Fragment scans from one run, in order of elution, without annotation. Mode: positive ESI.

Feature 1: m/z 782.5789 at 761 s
dominant (above 60% of base peak): [226.949, 362.929]
major (25-60%): [133.105, 146.978, 164.071, 378.916, 447.887, 638.867, 650.852, 701.550, 780.581]
minor (5-25%): [257.984, 258.229, 325.305, 405.284, 430.907, 530.417, 559.456, 578.523, 588.594, 667.628, 735.579]

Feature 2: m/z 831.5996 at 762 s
dominant (above 60% of base peak): [158.965, 216.923, 226.952, 352.892, 362.924, 556.856, 831.596]
major (25-60%): [108.951, 185.067, 203.782, 219.211, 265.962, 354.889, 387.287, 488.874, 556.986, 564.418, 624.840, 645.482, 692.856, 759.586, 829.725]

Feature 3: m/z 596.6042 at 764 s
dominant (above 60% of base peak): [596.597]
major (25-60%): [226.949, 311.290, 312.322]
minor (5-25%): [135.003, 173.123, 201.974, 205.155, 226.015, 237.107, 256.256, 265.961, 283.257, 284.272, 313.325, 323.153, 330.345, 362.709, 430.915, 464.211, 593.487, 594.500]

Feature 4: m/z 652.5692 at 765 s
dominant (above 60% of base peak): [226.951]
major (25-60%): [154.118, 202.014, 242.924, 243.933, 255.123, 264.267, 269.231, 341.314, 372.337, 380.118, 430.895, 465.214, 494.171, 538.968, 591.489, 610.746, 613.137, 622.401, 632.280, 645.127, 650.630]

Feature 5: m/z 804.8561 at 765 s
dominant (above 60% of base peak): [158.962, 226.953, 430.911]
major (25-60%): [166.019, 184.075, 191.877, 226.021, 235.126, 239.129, 315.236, 420.326, 465.231, 533.023, 566.885, 591.511, 608.884, 615.340, 670.577, 688.454, 734.616, 800.786, 801.653]

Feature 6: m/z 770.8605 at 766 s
dominant (above 60% of base peak): [226.949, 362.924]
major (25-60%): [430.908]
minor (5-25%): [56.035, 82.985, 143.084, 158.961, 159.972, 202.209, 228.948, 294.937, 311.290, 327.227, 363.922, 394.277, 430.965, 431.917, 431.957, 498.902, 502.875, 767.585, 768.661]

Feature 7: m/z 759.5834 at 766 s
dominant (above 60% of base peak): [184.073, 226.951, 693.561]
major (25-60%): [164.000, 285.147, 294.930, 360.848, 362.917, 383.129, 544.254, 575.395, 585.549, 649.875, 690.537, 690.694, 693.625, 694.543, 700.604, 756.554, 756.647, 757.527, 757.567]

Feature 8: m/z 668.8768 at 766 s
dominant (above 60% of base peak): [226.953, 362.926, 430.913]
major (25-60%): [122.112, 242.924, 243.154, 283.266, 333.184, 468.351, 602.530, 635.865, 666.412]
minor (5-25%): [312.319, 338.344, 465.227, 500.896, 554.135, 648.440, 665.426, 665.474, 666.073, 666.598]

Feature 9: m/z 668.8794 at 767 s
dominant (above 60% of base peak): [226.950, 345.077, 430.912, 666.633]
major (25-60%): [94.932, 123.090, 135.001, 226.980, 228.982, 231.085, 237.104, 263.096, 309.139, 362.942, 378.894, 394.926, 430.983, 465.221, 602.170, 634.889, 665.402, 665.448]

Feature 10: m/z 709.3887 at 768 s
dominant (above 60% of base peak): [226.951, 556.510]
major (25-60%): [120.964, 122.068, 158.979, 216.923, 227.954, 242.934, 244.947, 369.128, 371.877, 538.595, 607.379, 640.499, 641.572, 663.460, 691.590, 706.583, 707.466]
minor (5-25%): [158.959, 557.515, 581.260]

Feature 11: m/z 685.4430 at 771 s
dominant (above 60% of base peak): [158.958, 336.145, 589.434, 671.220, 682.579, 683.646]
major (25-60%): [173.128, 226.949, 255.123, 256.963, 275.170, 279.263, 287.125, 293.173, 297.270, 312.287, 349.215, 403.293, 547.157, 620.541, 645.531, 683.594]

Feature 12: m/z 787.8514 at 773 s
dominant (above 60% of base peak): [158.965, 226.949, 242.924, 362.931]
major (25-60%): [209.773, 227.962, 243.942, 256.950, 266.178, 287.139, 310.910, 363.926, 379.914, 394.881, 431.911, 446.869, 447.896, 449.227, 489.895, 515.006, 635.869, 785.510]

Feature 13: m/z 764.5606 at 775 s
dominant (above 60% of base peak): [129.824, 226.949]
major (25-60%): [123.123, 164.007, 218.918, 314.255, 319.253, 352.889, 360.991, 381.313, 420.886, 434.885, 450.105, 467.262, 502.875, 624.830, 626.571, 694.400, 696.425, 721.513, 723.523, 732.461]

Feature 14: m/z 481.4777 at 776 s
dominant (above 60% of base peak): [240.273, 242.286]
major (25-60%): [123.064, 173.136, 226.990, 240.917, 241.273, 241.303, 243.295, 268.311, 321.297, 342.321, 343.179, 425.367, 437.517, 451.546, 478.306, 479.333, 479.486]
minor (5-25%): [283.311, 421.250, 438.250]

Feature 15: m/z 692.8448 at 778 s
dominant (above 60% of base peak): [158.991, 216.962, 218.954, 226.987, 362.994, 396.006, 689.637]
major (25-60%): [123.062, 167.061, 191.208, 218.977, 251.176, 271.030, 279.315, 293.329, 298.984, 312.854, 366.974, 430.986, 547.503, 549.091, 573.563]

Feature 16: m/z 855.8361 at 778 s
dominant (above 60% of base peak): [226.990, 362.990, 447.981]
major (25-60%): [149.158, 158.986, 187.066, 263.169, 311.973, 349.324, 398.091, 430.988, 446.969, 448.037, 498.991, 583.976, 635.002, 787.744, 852.691, 852.993, 853.606, 853.871, 853.984]

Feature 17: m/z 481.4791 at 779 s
dominant (above 60% of base peak): [240.273, 242.284]
major (25-60%): [241.275]
minor (5-25%): [100.994, 121.082, 153.119, 184.231, 191.012, 206.932, 209.754, 226.991, 233.732, 240.242, 244.282, 254.300, 270.323, 352.244, 412.163, 419.277, 450.342, 479.302, 479.350]

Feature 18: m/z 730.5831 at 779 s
dominant (above 60% of base peak): [226.987]
major (25-60%): [218.954, 307.344, 339.344, 340.359, 352.371, 352.969, 357.332, 365.417, 367.999, 578.596, 676.588, 677.669, 686.557, 693.450, 727.341, 727.872, 728.784]
minor (5-25%): [341.373, 353.339, 579.590, 590.637]

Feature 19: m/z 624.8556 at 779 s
dominant (above 60% of base peak): [158.988, 216.959, 226.990, 622.718]
major (25-60%): [140.982, 175.140, 197.111, 218.960, 257.125, 272.295, 293.152, 311.340, 311.364, 338.403, 362.981, 373.326, 487.293, 505.453, 560.622, 569.615, 622.532, 622.785]

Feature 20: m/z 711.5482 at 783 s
dominant (above 60% of base peak): [226.989, 556.601]
major (25-60%): [156.059, 157.135, 164.032, 177.194, 191.111, 255.258, 362.983, 363.017, 366.382, 373.225, 379.973, 439.238, 538.576, 538.615, 557.599, 667.594, 709.719]
minor (5-25%): [366.264, 571.990, 708.575]

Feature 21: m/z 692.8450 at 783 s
dominant (above 60% of base peak): [226.988, 362.992]
major (25-60%): [126.148, 158.990, 216.959, 228.007, 262.214, 280.329, 335.200, 338.405, 352.954, 353.110, 355.949, 362.952, 421.298, 434.970, 445.437, 502.960, 536.603, 540.565, 576.509, 689.648]

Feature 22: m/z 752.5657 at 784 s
dominant (above 60% of base peak): [164.065, 227.028, 709.755, 710.752]
major (25-60%): [146.049, 199.040, 208.800, 299.025, 363.413, 367.040, 377.452, 390.446, 431.064, 473.091, 559.046, 596.707, 694.737, 695.755, 696.745, 697.732, 709.374, 719.743]

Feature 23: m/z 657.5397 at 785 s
dominant (above 60% of base peak): [518.671]
major (25-60%): [140.097, 159.019, 500.657, 519.758]
minor (5-25%): [58.950, 177.226, 197.189, 296.046, 316.019, 322.252, 333.323, 363.057, 399.983, 431.057, 487.506, 501.654, 504.574, 507.307, 518.757, 519.613, 519.675]

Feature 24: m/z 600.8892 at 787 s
dominant (above 60% of base peak): [227.028]
major (25-60%): [363.050, 431.062]
minor (5-25%): [109.144, 159.017, 163.171, 228.030, 228.811, 229.041, 231.007, 243.008, 295.044, 329.113, 362.414, 363.090, 393.426, 433.060, 435.038, 499.070, 530.019, 535.579, 567.075]

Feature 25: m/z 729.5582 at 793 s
dominant (above 60% of base peak): [574.519]
major (25-60%): [184.075, 226.950, 339.289, 575.522, 725.485]
minor (5-25%): [151.116, 156.044, 158.963, 292.897, 355.312, 437.007, 475.346, 507.488, 554.857, 556.029, 557.505, 558.517, 603.239, 642.781, 651.509, 676.466]

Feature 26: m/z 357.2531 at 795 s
dominant (above 60% of base peak): [177.992, 214.918, 220.934, 250.936, 264.268, 274.159, 288.930, 335.895]
major (25-60%): [135.121, 136.934, 137.123, 196.003, 214.038, 218.878, 268.945, 300.914, 301.373, 301.687, 302.244, 302.911, 310.025, 333.889]

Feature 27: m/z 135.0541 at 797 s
dominant (above 60% of base peak): [121.088]
major (25-60%): [87.916, 115.946, 116.926, 120.081]

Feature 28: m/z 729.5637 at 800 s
dominant (above 60% of base peak): [574.518]
major (25-60%): [556.520, 575.523]
minor (5-25%): [156.040, 159.117, 179.978, 181.942, 184.070, 257.224, 294.319, 336.299, 340.293, 341.296, 378.334, 379.339, 515.319, 568.356, 576.539, 607.109, 654.543, 668.699, 727.523]

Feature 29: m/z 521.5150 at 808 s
dominant (above 60% of base peak): [357.753, 498.490]
major (25-60%): [191.101, 262.911, 314.971, 321.664, 388.831, 396.255, 405.489, 410.846, 420.795, 430.784, 442.135, 442.483, 459.829, 460.831, 474.827, 476.773, 492.289, 496.863, 500.838, 503.789]

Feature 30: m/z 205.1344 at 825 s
dominant (above 60% of base peak): [138.965, 156.974]
major (25-60%): [104.960, 145.002, 166.957, 172.942, 174.986, 178.933, 184.968, 195.909]
minor (5-25%): [113.962, 120.923, 120.976, 122.965, 139.138, 140.955, 163.939, 176.988, 179.181, 182.992, 186.955, 202.865]

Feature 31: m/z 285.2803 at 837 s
dominant (above 60% of base peak): [234.957]
major (25-60%): [154.979, 160.981, 168.917, 185.926, 186.936, 192.936, 198.950, 200.949, 201.946, 216.934, 219.921, 222.952, 224.943, 244.932, 245.894, 246.908, 251.903, 260.909, 261.913, 269.920, 280.958]

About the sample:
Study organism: Bryozoan and Tunicates
Acquired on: maXis
Preparation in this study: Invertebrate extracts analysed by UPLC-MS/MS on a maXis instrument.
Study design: Extracts of bryozoan and tunicate invertebrates from a reef were profiled by UPLC-MS/MS for molecular networking.
Run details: method: UPLC-MS/MS, maXis; material: invertebrate extract (bryozoan or tunicate)
Study: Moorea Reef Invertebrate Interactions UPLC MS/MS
